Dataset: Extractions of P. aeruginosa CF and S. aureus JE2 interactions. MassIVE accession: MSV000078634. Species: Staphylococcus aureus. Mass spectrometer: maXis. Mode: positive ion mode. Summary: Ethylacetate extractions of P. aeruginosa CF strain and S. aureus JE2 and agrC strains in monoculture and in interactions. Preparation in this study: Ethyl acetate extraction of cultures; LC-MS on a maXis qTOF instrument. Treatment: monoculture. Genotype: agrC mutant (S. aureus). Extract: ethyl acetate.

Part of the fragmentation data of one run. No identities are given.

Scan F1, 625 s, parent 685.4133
mz:107.9643 int:0.081, mz:231.1529 int:0.068, mz:239.0841 int:0.079, mz:241.9856 int:0.079, mz:284.8804 int:0.072, mz:330.2851 int:0.089, mz:345.1888 int:0.086, mz:347.1781 int:0.070, mz:349.2571 int:0.075, mz:350.2398 int:0.072, mz:447.2782 int:0.070, mz:528.4769 int:0.088, mz:533.4390 int:0.075, mz:619.5912 int:0.093, mz:650.3797 int:0.075, mz:683.0012 int:0.082, mz:683.4256 int:0.068, mz:685.4115 int:1.000

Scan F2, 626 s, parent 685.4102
mz:146.0784 int:0.083, mz:222.1020 int:0.096, mz:226.0345 int:0.073, mz:226.9480 int:0.071, mz:245.0728 int:0.083, mz:271.9958 int:0.082, mz:280.9070 int:0.080, mz:303.8672 int:0.082, mz:350.3154 int:0.099, mz:416.1042 int:0.101, mz:473.4739 int:0.092, mz:564.0668 int:0.077, mz:579.5192 int:0.096, mz:668.7775 int:0.083, mz:683.1104 int:0.077, mz:683.3914 int:0.123, mz:683.5474 int:0.078, mz:685.4136 int:1.000

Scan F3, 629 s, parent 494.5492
mz:175.1590 int:0.009, mz:226.9437 int:0.012, mz:242.2765 int:0.015, mz:243.2784 int:0.010, mz:244.2509 int:0.010, mz:270.3017 int:0.019, mz:271.2578 int:0.008, mz:324.3558 int:0.011, mz:389.2224 int:0.008, mz:404.8905 int:0.009, mz:419.2728 int:0.009, mz:453.7964 int:0.008, mz:459.0646 int:0.007, mz:478.5211 int:0.015, mz:479.5098 int:0.009, mz:486.5769 int:0.008, mz:491.6917 int:0.007, mz:494.5491 int:1.000

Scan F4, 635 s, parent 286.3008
mz:53.9716 int:0.027, mz:102.0885 int:0.038, mz:103.8638 int:0.026, mz:131.0661 int:0.025, mz:168.9745 int:0.029, mz:177.8215 int:0.033, mz:182.1308 int:0.026, mz:208.9091 int:0.026, mz:214.1163 int:0.030, mz:222.8975 int:0.027, mz:226.7891 int:0.030, mz:242.8346 int:0.027, mz:245.1569 int:0.029, mz:261.8802 int:0.029, mz:268.2896 int:0.041, mz:284.2204 int:0.034, mz:284.2854 int:0.744, mz:286.3003 int:1.000

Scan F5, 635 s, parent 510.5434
mz:240.2580 int:0.028, mz:241.1473 int:0.029, mz:254.2721 int:0.094, mz:259.2907 int:0.036, mz:268.2977 int:0.029, mz:282.3085 int:0.054, mz:283.8199 int:0.028, mz:286.3057 int:0.063, mz:308.7507 int:0.027, mz:335.7839 int:0.031, mz:464.5062 int:0.031, mz:465.5073 int:0.029, mz:492.5345 int:0.029, mz:493.5405 int:0.040, mz:506.4436 int:0.031, mz:507.3084 int:0.029, mz:508.5631 int:0.320, mz:510.5429 int:1.000

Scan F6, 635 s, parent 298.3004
mz:122.0247 int:0.050, mz:123.0712 int:0.055, mz:142.0851 int:0.056, mz:178.0020 int:0.057, mz:184.8786 int:0.056, mz:198.0873 int:0.052, mz:205.1463 int:0.050, mz:223.1730 int:0.054, mz:226.1123 int:0.057, mz:253.9124 int:0.047, mz:259.2875 int:0.059, mz:269.2423 int:0.050, mz:281.3041 int:0.055, mz:296.2483 int:0.168, mz:296.7075 int:0.047, mz:298.3003 int:1.000

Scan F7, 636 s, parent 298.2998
mz:51.9267 int:0.042, mz:72.9813 int:0.058, mz:122.1038 int:0.045, mz:134.8573 int:0.056, mz:142.0803 int:0.059, mz:188.9897 int:0.068, mz:205.1549 int:0.048, mz:223.1057 int:0.048, mz:232.9933 int:0.043, mz:240.2210 int:0.043, mz:243.1883 int:0.042, mz:246.1832 int:0.045, mz:251.9310 int:0.052, mz:257.1352 int:0.044, mz:258.2758 int:0.042, mz:285.8622 int:0.049, mz:296.2485 int:0.268, mz:298.3010 int:1.000

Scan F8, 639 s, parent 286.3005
mz:64.8892 int:0.033, mz:96.0707 int:0.039, mz:97.1015 int:0.037, mz:97.8895 int:0.037, mz:116.0557 int:0.038, mz:120.8491 int:0.032, mz:140.9689 int:0.033, mz:174.0465 int:0.034, mz:186.0468 int:0.035, mz:197.1500 int:0.034, mz:202.0736 int:0.036, mz:216.9329 int:0.037, mz:229.2655 int:0.044, mz:257.9880 int:0.038, mz:268.2892 int:0.045, mz:284.1117 int:0.040, mz:284.2842 int:0.382, mz:286.3011 int:1.000

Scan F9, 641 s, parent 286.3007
mz:56.0410 int:0.029, mz:67.9810 int:0.024, mz:85.8676 int:0.027, mz:135.1024 int:0.020, mz:139.0144 int:0.024, mz:170.1900 int:0.022, mz:175.0483 int:0.026, mz:175.0694 int:0.028, mz:186.0399 int:0.026, mz:188.0633 int:0.018, mz:204.0901 int:0.023, mz:211.8362 int:0.018, mz:232.1525 int:0.037, mz:252.2691 int:0.025, mz:262.2604 int:0.027, mz:269.2946 int:0.024, mz:284.2850 int:0.157, mz:286.3013 int:1.000

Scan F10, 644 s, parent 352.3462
mz:111.0742 int:0.093, mz:125.0886 int:0.121, mz:132.8563 int:0.081, mz:142.1197 int:0.085, mz:150.0573 int:0.081, mz:156.1305 int:0.163, mz:158.9550 int:0.082, mz:219.2077 int:0.082, mz:224.2308 int:0.081, mz:240.2229 int:0.079, mz:254.2772 int:0.079, mz:258.2662 int:0.079, mz:265.2405 int:0.081, mz:284.2810 int:0.112, mz:305.2530 int:0.102, mz:317.3088 int:0.166, mz:335.3197 int:0.210, mz:352.3452 int:1.000

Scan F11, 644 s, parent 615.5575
mz:147.1145 int:0.054, mz:163.1400 int:0.050, mz:216.9182 int:0.052, mz:239.0256 int:0.053, mz:248.2674 int:0.075, mz:261.1046 int:0.050, mz:261.1496 int:0.070, mz:417.8070 int:0.058, mz:445.7683 int:0.053, mz:488.4929 int:0.052, mz:498.7647 int:0.050, mz:536.7952 int:0.054, mz:551.0027 int:0.066, mz:611.8903 int:0.050, mz:613.3676 int:0.105, mz:613.4388 int:0.052, mz:613.8730 int:0.085, mz:615.5553 int:1.000

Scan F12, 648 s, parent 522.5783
mz:122.0752 int:0.046, mz:137.9090 int:0.041, mz:184.8808 int:0.045, mz:210.1768 int:0.052, mz:226.9506 int:0.050, mz:268.2635 int:0.041, mz:270.3113 int:0.080, mz:347.9157 int:0.044, mz:352.3494 int:0.042, mz:403.8259 int:0.042, mz:459.8282 int:0.041, mz:464.5069 int:0.048, mz:465.4969 int:0.055, mz:483.2680 int:0.044, mz:506.5108 int:0.045, mz:506.5449 int:0.051, mz:520.5529 int:0.067, mz:522.5795 int:1.000

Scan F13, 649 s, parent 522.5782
mz:127.1427 int:0.040, mz:175.9368 int:0.037, mz:202.8949 int:0.036, mz:252.8511 int:0.040, mz:260.8023 int:0.041, mz:268.2916 int:0.073, mz:270.3112 int:0.038, mz:271.2678 int:0.040, mz:322.8351 int:0.043, mz:344.8148 int:0.044, mz:452.2926 int:0.044, mz:453.9459 int:0.037, mz:457.3392 int:0.043, mz:464.4950 int:0.077, mz:479.5432 int:0.043, mz:503.2820 int:0.045, mz:506.6855 int:0.038, mz:522.5806 int:1.000

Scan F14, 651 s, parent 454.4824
mz:119.1616 int:0.036, mz:184.8781 int:0.049, mz:212.2276 int:0.037, mz:213.2336 int:0.073, mz:226.2435 int:0.140, mz:228.2555 int:0.035, mz:230.2383 int:0.039, mz:245.8086 int:0.039, mz:254.2763 int:0.123, mz:255.2776 int:0.043, mz:259.2747 int:0.059, mz:261.0253 int:0.040, mz:282.3111 int:0.051, mz:429.4692 int:0.036, mz:436.4689 int:0.105, mz:451.2224 int:0.035, mz:452.5010 int:0.310, mz:454.4809 int:1.000

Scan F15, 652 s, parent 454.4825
mz:60.0359 int:0.078, mz:147.0832 int:0.064, mz:190.9950 int:0.061, mz:198.2133 int:0.139, mz:226.2467 int:0.236, mz:228.2601 int:0.101, mz:254.2768 int:0.203, mz:254.9346 int:0.062, mz:258.2759 int:0.148, mz:268.2943 int:0.065, mz:296.3203 int:0.092, mz:357.2545 int:0.062, mz:376.9599 int:0.066, mz:407.8634 int:0.061, mz:436.4719 int:0.143, mz:452.3095 int:0.068, mz:452.4986 int:0.305, mz:454.4834 int:1.000

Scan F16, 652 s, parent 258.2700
mz:113.0438 int:0.063, mz:133.0674 int:0.073, mz:136.8569 int:0.076, mz:144.0601 int:0.147, mz:146.0471 int:0.091, mz:156.0377 int:0.080, mz:160.9685 int:0.069, mz:175.0510 int:0.130, mz:178.9823 int:0.120, mz:181.8247 int:0.086, mz:197.1221 int:0.086, mz:223.1740 int:0.078, mz:241.9918 int:0.088, mz:256.1845 int:0.047, mz:256.2569 int:0.232, mz:256.2897 int:0.056, mz:258.2705 int:1.000

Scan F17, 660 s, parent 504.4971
mz:125.0931 int:0.314, mz:130.1540 int:0.346, mz:158.9474 int:0.353, mz:184.8812 int:0.301, mz:238.2447 int:0.365, mz:256.2550 int:0.461, mz:256.2933 int:0.308, mz:284.2868 int:0.346, mz:298.2935 int:0.295, mz:320.8587 int:0.474, mz:354.3601 int:0.301, mz:365.6583 int:0.301, mz:368.3425 int:0.314, mz:381.2885 int:0.295, mz:395.7161 int:0.365, mz:421.6806 int:0.397, mz:490.4832 int:0.346, mz:504.5004 int:1.000

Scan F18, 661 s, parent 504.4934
mz:135.1070 int:0.236, mz:154.8565 int:0.332, mz:184.8808 int:0.247, mz:226.9180 int:0.421, mz:226.9416 int:0.247, mz:238.2416 int:0.253, mz:243.9351 int:0.242, mz:245.0666 int:0.303, mz:249.1525 int:0.315, mz:256.2571 int:0.528, mz:284.2867 int:0.747, mz:284.8300 int:0.264, mz:286.3065 int:0.236, mz:287.7024 int:0.259, mz:312.6693 int:0.292, mz:371.8705 int:0.264, mz:394.4858 int:0.253, mz:504.4981 int:1.000

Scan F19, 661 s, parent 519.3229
mz:132.0568 int:0.442, mz:226.9438 int:0.319, mz:227.9415 int:0.297, mz:243.9276 int:0.312, mz:243.9493 int:0.384, mz:254.1440 int:0.312, mz:254.2740 int:0.304, mz:266.2722 int:0.326, mz:270.3091 int:0.536, mz:284.2852 int:0.333, mz:296.7178 int:0.319, mz:326.8831 int:0.319, mz:366.1037 int:0.464, mz:376.2531 int:0.377, mz:505.5571 int:0.326, mz:516.4879 int:0.500, mz:517.3559 int:1.000, mz:519.3284 int:0.572

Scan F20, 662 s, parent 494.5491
mz:184.8781 int:0.006, mz:226.9446 int:0.007, mz:240.2614 int:0.008, mz:242.2746 int:0.037, mz:243.2776 int:0.009, mz:254.2753 int:0.018, mz:258.2673 int:0.007, mz:268.2908 int:0.018, mz:270.3111 int:0.008, mz:271.3129 int:0.017, mz:282.3054 int:0.014, mz:283.2703 int:0.006, mz:286.3016 int:0.006, mz:323.8459 int:0.005, mz:452.4416 int:0.007, mz:478.5197 int:0.008, mz:492.5296 int:0.006, mz:494.5491 int:1.000

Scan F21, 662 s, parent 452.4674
mz:112.1125 int:0.032, mz:141.9560 int:0.027, mz:190.9758 int:0.028, mz:208.8861 int:0.028, mz:216.9182 int:0.028, mz:226.2411 int:0.031, mz:226.2799 int:0.032, mz:228.2256 int:0.137, mz:229.2253 int:0.078, mz:255.2884 int:0.034, mz:256.2553 int:0.106, mz:270.2589 int:0.030, mz:338.9936 int:0.031, mz:380.3253 int:0.031, mz:408.9614 int:0.037, mz:422.0117 int:0.031, mz:436.4693 int:0.044, mz:452.4658 int:1.000

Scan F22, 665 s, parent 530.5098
mz:82.1068 int:0.078, mz:94.9367 int:0.096, mz:226.9469 int:0.172, mz:252.2659 int:0.082, mz:284.2861 int:0.076, mz:290.9455 int:0.080, mz:323.6562 int:0.092, mz:416.0514 int:0.086, mz:432.3280 int:0.090, mz:473.5648 int:0.099, mz:484.3142 int:0.084, mz:528.5282 int:0.131, mz:530.5082 int:1.000

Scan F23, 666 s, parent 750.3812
mz:216.9152 int:0.036, mz:435.0843 int:0.022, mz:653.2677 int:0.029, mz:653.3025 int:0.046, mz:693.3280 int:0.078, mz:694.3209 int:0.031, mz:695.3277 int:0.039, mz:696.3356 int:0.023, mz:709.0169 int:0.024, mz:709.1375 int:0.028, mz:709.3549 int:1.000, mz:709.8704 int:0.026, mz:709.9287 int:0.022, mz:710.3581 int:0.575, mz:711.3558 int:0.541, mz:712.3587 int:0.260, mz:713.3635 int:0.057, mz:750.3768 int:0.038

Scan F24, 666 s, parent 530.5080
mz:79.0872 int:0.075, mz:191.0913 int:0.087, mz:197.0047 int:0.112, mz:218.9160 int:0.073, mz:221.1065 int:0.071, mz:226.9497 int:0.129, mz:256.9639 int:0.092, mz:263.1119 int:0.081, mz:270.3178 int:0.083, mz:270.8678 int:0.079, mz:293.9610 int:0.071, mz:395.1304 int:0.088, mz:396.3340 int:0.088, mz:452.3307 int:0.085, mz:464.1102 int:0.075, mz:528.2985 int:0.087, mz:528.5242 int:0.198, mz:530.5081 int:1.000

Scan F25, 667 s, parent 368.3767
mz:82.9910 int:0.070, mz:153.9936 int:0.077, mz:158.1476 int:0.084, mz:193.1271 int:0.103, mz:210.9189 int:0.096, mz:213.2347 int:0.067, mz:249.1682 int:0.103, mz:267.1368 int:0.098, mz:290.8810 int:0.063, mz:302.1281 int:0.067, mz:303.1044 int:0.084, mz:326.3112 int:0.067, mz:327.2106 int:0.092, mz:332.2411 int:0.062, mz:353.3904 int:0.086, mz:364.8557 int:0.065, mz:366.1494 int:0.068, mz:368.3781 int:1.000

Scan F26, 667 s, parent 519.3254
mz:112.1188 int:0.265, mz:163.0663 int:0.319, mz:216.9192 int:0.319, mz:270.2611 int:0.428, mz:270.3002 int:0.283, mz:356.8296 int:0.235, mz:369.8681 int:0.265, mz:374.8993 int:0.271, mz:419.2606 int:0.259, mz:421.9545 int:0.283, mz:458.8173 int:0.277, mz:475.4590 int:0.241, mz:476.4407 int:0.259, mz:490.7521 int:0.271, mz:517.2618 int:0.307, mz:517.3101 int:0.253, mz:517.3653 int:0.687, mz:519.3177 int:1.000

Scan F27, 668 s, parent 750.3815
mz:226.9405 int:0.019, mz:441.2677 int:0.020, mz:483.2680 int:0.014, mz:580.9765 int:0.014, mz:653.3018 int:0.024, mz:654.2905 int:0.016, mz:693.3242 int:0.054, mz:694.3391 int:0.028, mz:695.3214 int:0.048, mz:709.2411 int:0.023, mz:709.3552 int:1.000, mz:710.3590 int:0.522, mz:711.3567 int:0.488, mz:712.3574 int:0.229, mz:713.3731 int:0.027, mz:714.3984 int:0.016, mz:716.3917 int:0.015, mz:750.3841 int:0.016

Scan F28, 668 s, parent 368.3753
mz:144.1322 int:0.070, mz:184.8862 int:0.055, mz:212.1144 int:0.061, mz:212.9965 int:0.067, mz:232.8991 int:0.050, mz:233.9025 int:0.055, mz:233.9451 int:0.062, mz:241.0051 int:0.067, mz:261.0981 int:0.049, mz:274.2389 int:0.057, mz:283.2535 int:0.061, mz:296.3031 int:0.071, mz:297.1122 int:0.050, mz:299.0536 int:0.059, mz:304.8394 int:0.050, mz:327.3222 int:0.067, mz:333.3558 int:0.054, mz:368.3756 int:1.000

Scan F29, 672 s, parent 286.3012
mz:68.0040 int:0.040, mz:127.1382 int:0.037, mz:144.0552 int:0.033, mz:158.9575 int:0.036, mz:160.1012 int:0.039, mz:176.0556 int:0.034, mz:199.1166 int:0.034, mz:210.8727 int:0.029, mz:220.8609 int:0.036, mz:251.2649 int:0.042, mz:254.0012 int:0.034, mz:268.2911 int:0.035, mz:269.2917 int:0.026, mz:269.3370 int:0.029, mz:272.2617 int:0.033, mz:284.2836 int:0.055, mz:284.3237 int:0.021, mz:286.3002 int:1.000

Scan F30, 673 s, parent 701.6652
mz:58.0796 int:0.043, mz:114.0883 int:0.056, mz:149.1323 int:0.045, mz:153.1252 int:0.039, mz:170.1432 int:0.040, mz:191.1711 int:0.060, mz:216.9153 int:0.051, mz:235.1307 int:0.041, mz:337.2406 int:0.044, mz:340.2762 int:0.039, mz:340.3457 int:1.000, mz:341.3468 int:0.100, mz:349.3261 int:0.052, mz:362.3296 int:0.246, mz:363.3286 int:0.048, mz:366.3620 int:0.728, mz:367.3698 int:0.076, mz:566.8721 int:0.038

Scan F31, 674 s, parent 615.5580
mz:158.9550 int:0.168, mz:191.0170 int:0.111, mz:216.9158 int:0.078, mz:226.9360 int:0.087, mz:249.1493 int:0.080, mz:253.0220 int:0.078, mz:257.2344 int:0.086, mz:272.2814 int:0.075, mz:306.1647 int:0.076, mz:310.3299 int:0.102, mz:328.9048 int:0.080, mz:362.3169 int:0.089, mz:540.2914 int:0.078, mz:585.3597 int:0.082, mz:612.1676 int:0.093, mz:613.3993 int:0.120, mz:613.4565 int:0.084, mz:615.5562 int:1.000

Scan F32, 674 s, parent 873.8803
mz:193.8774 int:0.016, mz:220.8875 int:0.015, mz:272.8466 int:0.014, mz:321.8755 int:0.014, mz:345.9287 int:0.015, mz:434.0927 int:0.016, mz:461.5497 int:0.015, mz:471.8772 int:0.015, mz:482.3540 int:0.023, mz:492.5377 int:0.015, mz:508.5280 int:1.000, mz:509.5311 int:0.484, mz:510.5392 int:0.161, mz:511.5470 int:0.084, mz:512.5490 int:0.029, mz:536.5548 int:0.065, mz:830.2538 int:0.023, mz:871.5535 int:0.026

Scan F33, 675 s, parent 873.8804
mz:278.9324 int:0.014, mz:299.3596 int:0.016, mz:354.2702 int:0.014, mz:396.7065 int:0.015, mz:464.9466 int:0.014, mz:488.9813 int:0.015, mz:505.8033 int:0.014, mz:507.2545 int:0.014, mz:508.4566 int:0.024, mz:508.5287 int:1.000, mz:509.5308 int:0.587, mz:510.5375 int:0.228, mz:511.5467 int:0.120, mz:512.5345 int:0.026, mz:536.5621 int:0.020, mz:537.5659 int:0.018, mz:593.2540 int:0.014, mz:832.2756 int:0.017

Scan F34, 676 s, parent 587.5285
mz:66.9853 int:0.090, mz:218.9135 int:0.090, mz:219.9155 int:0.096, mz:223.0878 int:0.087, mz:224.0907 int:0.129, mz:225.1377 int:0.090, mz:226.9345 int:0.090, mz:249.9070 int:0.098, mz:279.1518 int:0.140, mz:430.8396 int:0.090, mz:543.3769 int:0.103, mz:551.4886 int:0.129, mz:583.8920 int:0.114, mz:585.3357 int:0.227, mz:585.4079 int:0.109, mz:585.4859 int:0.092, mz:585.8414 int:0.096, mz:587.5247 int:1.000

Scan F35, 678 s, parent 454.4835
mz:102.0865 int:0.095, mz:177.0023 int:0.082, mz:185.1244 int:0.097, mz:195.0597 int:0.075, mz:214.2094 int:0.075, mz:216.0690 int:0.079, mz:228.2199 int:0.067, mz:252.1174 int:0.100, mz:252.8606 int:0.067, mz:256.2535 int:0.113, mz:268.2928 int:0.072, mz:284.2693 int:0.073, mz:298.3141 int:0.070, mz:414.2509 int:0.070, mz:436.4655 int:0.067, mz:437.4788 int:0.151, mz:452.4653 int:1.000, mz:454.4854 int:0.587

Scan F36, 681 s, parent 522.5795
mz:122.0708 int:0.034, mz:137.0852 int:0.032, mz:185.1055 int:0.038, mz:208.1991 int:0.034, mz:216.9164 int:0.039, mz:218.8042 int:0.032, mz:269.2834 int:0.034, mz:271.3141 int:0.055, mz:315.0245 int:0.033, mz:418.2505 int:0.034, mz:440.1387 int:0.033, mz:457.6584 int:0.034, mz:464.4986 int:0.065, mz:465.9385 int:0.035, mz:471.9032 int:0.037, mz:520.2507 int:0.038, mz:520.5531 int:0.103, mz:522.5775 int:1.000

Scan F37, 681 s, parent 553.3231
mz:226.2380 int:0.083, mz:243.9338 int:0.081, mz:284.2652 int:0.088, mz:292.2743 int:0.083, mz:367.7430 int:0.083, mz:373.2402 int:0.091, mz:441.2038 int:0.109, mz:488.8581 int:0.083, mz:497.2602 int:1.000, mz:497.9605 int:0.083, mz:498.2608 int:0.290, mz:508.5222 int:0.258, mz:509.5312 int:0.123, mz:550.6007 int:0.357, mz:551.3246 int:0.105, mz:551.3765 int:0.111, mz:551.5464 int:0.120, mz:551.6166 int:0.128

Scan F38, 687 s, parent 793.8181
mz:226.9444 int:0.168, mz:264.9423 int:0.105, mz:286.1713 int:0.096, mz:286.3065 int:0.151, mz:288.1915 int:0.166, mz:361.7527 int:0.094, mz:488.8333 int:0.104, mz:508.5270 int:1.000, mz:509.5288 int:0.518, mz:510.5434 int:0.128, mz:510.8379 int:0.107, mz:511.7289 int:0.098, mz:604.5148 int:0.102, mz:658.6918 int:0.104, mz:704.5089 int:0.098, mz:710.3617 int:0.100, mz:728.7874 int:0.111, mz:779.6725 int:0.102

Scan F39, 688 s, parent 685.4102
mz:208.8804 int:0.076, mz:214.1483 int:0.086, mz:216.9229 int:0.072, mz:222.9035 int:0.072, mz:226.9377 int:0.073, mz:227.9475 int:0.089, mz:243.9400 int:0.078, mz:282.2796 int:0.069, mz:283.2502 int:0.081, mz:296.9235 int:0.093, mz:422.8666 int:0.067, mz:628.5654 int:0.070, mz:632.6786 int:0.092, mz:638.8511 int:0.067, mz:651.3671 int:0.072, mz:662.5642 int:0.078, mz:683.5577 int:0.081, mz:685.4083 int:1.000

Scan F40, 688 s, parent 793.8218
mz:54.9306 int:0.111, mz:130.1562 int:0.099, mz:223.1532 int:0.093, mz:226.9452 int:0.097, mz:288.1808 int:0.121, mz:302.2042 int:0.105, mz:304.8845 int:0.143, mz:427.1872 int:0.111, mz:499.8899 int:0.099, mz:508.5275 int:1.000, mz:509.5296 int:0.356, mz:510.5200 int:0.099, mz:537.5720 int:0.089, mz:587.4996 int:0.105, mz:664.7227 int:0.107, mz:678.7774 int:0.131, mz:711.3399 int:0.180, mz:733.7657 int:0.113

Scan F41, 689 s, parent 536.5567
mz:199.1250 int:0.030, mz:254.2765 int:0.028, mz:268.2932 int:0.036, mz:282.3098 int:0.071, mz:284.2867 int:0.191, mz:285.2863 int:0.052, mz:287.2997 int:0.029, mz:302.2111 int:0.030, mz:340.3524 int:0.029, mz:380.7213 int:0.028, mz:409.1677 int:0.031, mz:478.5210 int:0.040, mz:494.5599 int:0.029, mz:520.5609 int:0.035, mz:533.5212 int:0.046, mz:533.8134 int:0.028, mz:534.5515 int:0.043, mz:536.5581 int:1.000

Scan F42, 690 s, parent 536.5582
mz:210.0238 int:0.028, mz:228.9823 int:0.025, mz:269.2913 int:0.041, mz:282.2703 int:0.035, mz:282.3058 int:0.100, mz:283.3069 int:0.038, mz:284.2858 int:0.147, mz:285.2827 int:0.039, mz:286.2962 int:0.033, mz:326.3267 int:0.041, mz:370.3123 int:0.024, mz:449.0308 int:0.029, mz:478.5157 int:0.024, mz:492.5368 int:0.042, mz:508.5463 int:0.026, mz:520.5546 int:0.032, mz:533.5296 int:0.024, mz:536.5574 int:1.000

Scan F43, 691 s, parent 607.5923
mz:196.9824 int:0.073, mz:226.9440 int:0.136, mz:243.9400 int:0.071, mz:256.2468 int:0.110, mz:284.3499 int:0.080, mz:295.2591 int:0.080, mz:309.3261 int:0.071, mz:310.2954 int:0.100, mz:357.0552 int:0.073, mz:508.5273 int:1.000, mz:509.5277 int:0.435, mz:510.5391 int:0.235, mz:520.5549 int:0.073, mz:522.6049 int:0.070, mz:539.0754 int:0.070, mz:565.5408 int:0.150, mz:605.3936 int:0.129, mz:605.4918 int:0.073

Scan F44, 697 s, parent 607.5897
mz:177.0500 int:0.061, mz:216.0660 int:0.071, mz:226.9482 int:0.062, mz:282.2691 int:0.090, mz:283.2736 int:0.072, mz:284.2856 int:0.063, mz:293.1256 int:0.067, mz:308.9080 int:0.062, mz:310.3228 int:0.084, mz:336.9098 int:0.061, mz:508.5269 int:1.000, mz:509.5276 int:0.315, mz:510.5406 int:0.140, mz:511.5396 int:0.068, mz:565.5511 int:0.092, mz:596.3753 int:0.073, mz:604.3820 int:0.118, mz:605.3843 int:0.083

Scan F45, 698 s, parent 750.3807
mz:51.9382 int:0.093, mz:216.9109 int:0.143, mz:226.9443 int:0.114, mz:265.1400 int:0.091, mz:333.0869 int:0.086, mz:431.9019 int:0.090, mz:494.5131 int:0.216, mz:510.5486 int:0.101, mz:525.8402 int:0.109, mz:674.7509 int:0.093, mz:693.3196 int:0.109, mz:696.3132 int:0.116, mz:709.3538 int:1.000, mz:710.3615 int:0.459, mz:711.3533 int:0.938, mz:712.3617 int:0.285, mz:713.3611 int:0.108, mz:747.5509 int:0.123

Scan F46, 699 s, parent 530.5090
mz:216.9211 int:0.031, mz:226.9407 int:0.035, mz:245.0697 int:0.035, mz:277.0873 int:0.033, mz:284.8770 int:0.032, mz:288.3069 int:0.032, mz:308.9010 int:0.034, mz:354.9898 int:0.038, mz:375.3194 int:0.030, mz:379.9023 int:0.046, mz:399.7925 int:0.035, mz:424.4725 int:0.039, mz:467.5595 int:0.034, mz:469.0152 int:0.036, mz:527.3702 int:0.030, mz:527.4342 int:0.031, mz:528.5324 int:0.130, mz:530.5073 int:1.000

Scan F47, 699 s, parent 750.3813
mz:216.9241 int:0.145, mz:226.9469 int:0.133, mz:239.1887 int:0.112, mz:379.8985 int:0.102, mz:482.9574 int:0.100, mz:494.5136 int:0.210, mz:495.5181 int:0.197, mz:506.1256 int:0.098, mz:510.5557 int:0.106, mz:693.3113 int:0.214, mz:695.3262 int:0.185, mz:709.3573 int:1.000, mz:710.3618 int:0.642, mz:710.9684 int:0.092, mz:711.3571 int:0.757, mz:711.4461 int:0.125, mz:712.3484 int:0.358, mz:713.3672 int:0.133

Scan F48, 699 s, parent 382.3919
mz:100.0755 int:0.064, mz:106.0762 int:0.069, mz:147.9340 int:0.072, mz:158.1447 int:0.071, mz:175.9579 int:0.080, mz:226.9521 int:0.072, mz:227.9445 int:0.076, mz:243.9306 int:0.071, mz:311.3053 int:0.069, mz:327.2357 int:0.064, mz:328.3081 int:0.133, mz:382.3904 int:1.000

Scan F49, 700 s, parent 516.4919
mz:132.9870 int:0.065, mz:187.0520 int:0.053, mz:226.9455 int:0.137, mz:242.9217 int:0.051, mz:280.9003 int:0.050, mz:301.2016 int:0.055, mz:302.7164 int:0.056, mz:302.9062 int:0.060, mz:311.9215 int:0.055, mz:379.8985 int:0.053, mz:401.0710 int:0.053, mz:447.8971 int:0.051, mz:469.3256 int:0.052, mz:513.5419 int:0.133, mz:513.6216 int:0.059, mz:513.8633 int:0.098, mz:514.3606 int:0.185, mz:516.4941 int:1.000

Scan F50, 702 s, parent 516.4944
mz:184.8797 int:0.066, mz:243.1976 int:0.061, mz:243.9329 int:0.178, mz:251.1229 int:0.064, mz:269.3109 int:0.061, mz:281.2955 int:0.058, mz:316.2338 int:0.061, mz:330.9835 int:0.063, mz:332.1649 int:0.068, mz:390.1613 int:0.059, mz:451.3914 int:0.058, mz:473.3007 int:0.061, mz:512.5380 int:0.061, mz:513.1977 int:0.059, mz:513.5344 int:0.085, mz:513.8541 int:0.129, mz:514.3563 int:0.171, mz:516.4948 int:1.000

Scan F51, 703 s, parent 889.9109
mz:97.9998 int:0.039, mz:158.1505 int:0.059, mz:226.9458 int:0.094, mz:294.7464 int:0.039, mz:352.8817 int:0.045, mz:361.0035 int:0.038, mz:382.3908 int:1.000, mz:383.3942 int:0.294, mz:384.4008 int:0.107, mz:460.9171 int:0.041, mz:508.5175 int:0.045, mz:510.5365 int:0.061, mz:559.5804 int:0.047, mz:566.8874 int:0.044, mz:583.8295 int:0.045, mz:753.7667 int:0.042, mz:787.9189 int:0.047, mz:804.1863 int:0.038

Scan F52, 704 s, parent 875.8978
mz:158.9589 int:0.071, mz:226.9447 int:0.152, mz:249.9385 int:0.057, mz:352.8855 int:0.056, mz:362.9119 int:0.067, mz:382.1945 int:0.063, mz:382.3920 int:1.000, mz:383.3933 int:0.260, mz:384.3987 int:0.088, mz:384.8410 int:0.055, mz:437.8202 int:0.052, mz:494.5434 int:0.158, mz:509.5491 int:0.050, mz:572.7928 int:0.050, mz:577.4655 int:0.051, mz:632.2532 int:0.058, mz:872.5471 int:0.076, mz:873.0809 int:0.052

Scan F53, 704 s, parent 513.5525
mz:184.8862 int:0.022, mz:212.9297 int:0.018, mz:243.9352 int:0.020, mz:254.2763 int:0.154, mz:255.2777 int:0.026, mz:256.2782 int:0.032, mz:257.2597 int:0.024, mz:258.2671 int:0.025, mz:276.8820 int:0.019, mz:282.3065 int:0.114, mz:283.3085 int:0.089, mz:286.3026 int:0.031, mz:492.5299 int:0.071, mz:493.5349 int:0.074, mz:494.5355 int:0.024, mz:510.5437 int:1.000, mz:511.5450 int:0.774, mz:513.5493 int:0.032

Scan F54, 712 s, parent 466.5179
mz:115.9571 int:0.020, mz:159.9577 int:0.020, mz:170.9958 int:0.018, mz:180.0444 int:0.018, mz:210.1796 int:0.019, mz:212.0448 int:0.026, mz:226.2403 int:0.018, mz:239.1302 int:0.024, mz:240.2609 int:0.018, mz:242.2770 int:0.045, mz:243.2783 int:0.044, mz:259.1305 int:0.023, mz:270.3091 int:0.037, mz:296.3305 int:0.020, mz:383.7330 int:0.019, mz:426.9651 int:0.018, mz:463.4220 int:0.020, mz:466.5184 int:1.000

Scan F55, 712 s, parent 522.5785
mz:158.9625 int:0.035, mz:222.9154 int:0.043, mz:252.9460 int:0.036, mz:253.0347 int:0.039, mz:263.1399 int:0.049, mz:270.3102 int:0.071, mz:320.8586 int:0.055, mz:389.3323 int:0.038, mz:423.9970 int:0.039, mz:464.5083 int:0.093, mz:465.5025 int:0.036, mz:501.3104 int:0.039, mz:506.5513 int:0.049, mz:519.2642 int:0.036, mz:519.3206 int:0.056, mz:520.5221 int:0.059, mz:520.5654 int:0.097, mz:522.5790 int:1.000

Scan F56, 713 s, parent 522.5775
mz:133.9827 int:0.039, mz:263.1087 int:0.036, mz:270.3031 int:0.029, mz:271.3003 int:0.029, mz:286.3098 int:0.038, mz:307.3708 int:0.030, mz:319.1675 int:0.044, mz:322.8725 int:0.031, mz:327.1566 int:0.036, mz:334.7744 int:0.052, mz:408.1488 int:0.034, mz:440.3600 int:0.034, mz:464.5038 int:0.053, mz:465.3115 int:0.039, mz:519.4158 int:0.032, mz:520.3242 int:0.034, mz:520.5557 int:0.102, mz:522.5793 int:1.000

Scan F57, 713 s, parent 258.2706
mz:68.9940 int:0.055, mz:144.0576 int:0.074, mz:149.0472 int:0.056, mz:162.0791 int:0.058, mz:175.0573 int:0.044, mz:178.9829 int:0.060, mz:180.9857 int:0.059, mz:187.0901 int:0.049, mz:190.9867 int:0.062, mz:213.1098 int:0.058, mz:233.0692 int:0.059, mz:242.0815 int:0.045, mz:256.1021 int:0.055, mz:256.2551 int:0.049, mz:258.2706 int:1.000

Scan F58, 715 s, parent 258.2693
mz:111.8408 int:0.065, mz:132.9801 int:0.069, mz:139.9240 int:0.068, mz:175.0578 int:0.072, mz:178.9747 int:0.060, mz:180.8144 int:0.066, mz:188.0714 int:0.068, mz:188.9754 int:0.059, mz:189.0115 int:0.062, mz:190.9675 int:0.068, mz:213.0081 int:0.063, mz:233.0358 int:0.062, mz:236.7908 int:0.068, mz:243.0455 int:0.054, mz:249.7434 int:0.080, mz:256.2551 int:0.071, mz:258.2713 int:1.000

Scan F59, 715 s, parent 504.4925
mz:118.9704 int:0.165, mz:158.9538 int:0.165, mz:172.1690 int:0.192, mz:183.0559 int:0.158, mz:209.1393 int:0.162, mz:226.9393 int:0.282, mz:256.2543 int:0.579, mz:270.3062 int:0.165, mz:284.2897 int:0.323, mz:321.8434 int:0.271, mz:368.8506 int:0.177, mz:400.3499 int:0.169, mz:421.2557 int:0.177, mz:435.3666 int:0.165, mz:494.8787 int:0.180, mz:501.3301 int:0.162, mz:502.3339 int:0.218, mz:504.4892 int:1.000

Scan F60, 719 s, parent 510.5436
mz:240.2644 int:0.010, mz:254.2756 int:0.133, mz:255.2742 int:0.019, mz:256.2577 int:0.027, mz:258.2679 int:0.030, mz:259.2747 int:0.011, mz:268.2900 int:0.013, mz:282.3069 int:0.097, mz:283.3083 int:0.027, mz:284.2840 int:0.024, mz:286.3013 int:0.051, mz:310.3363 int:0.011, mz:352.3824 int:0.015, mz:492.5333 int:0.057, mz:493.5410 int:0.034, mz:494.5406 int:0.011, mz:508.5292 int:0.185, mz:510.5424 int:1.000
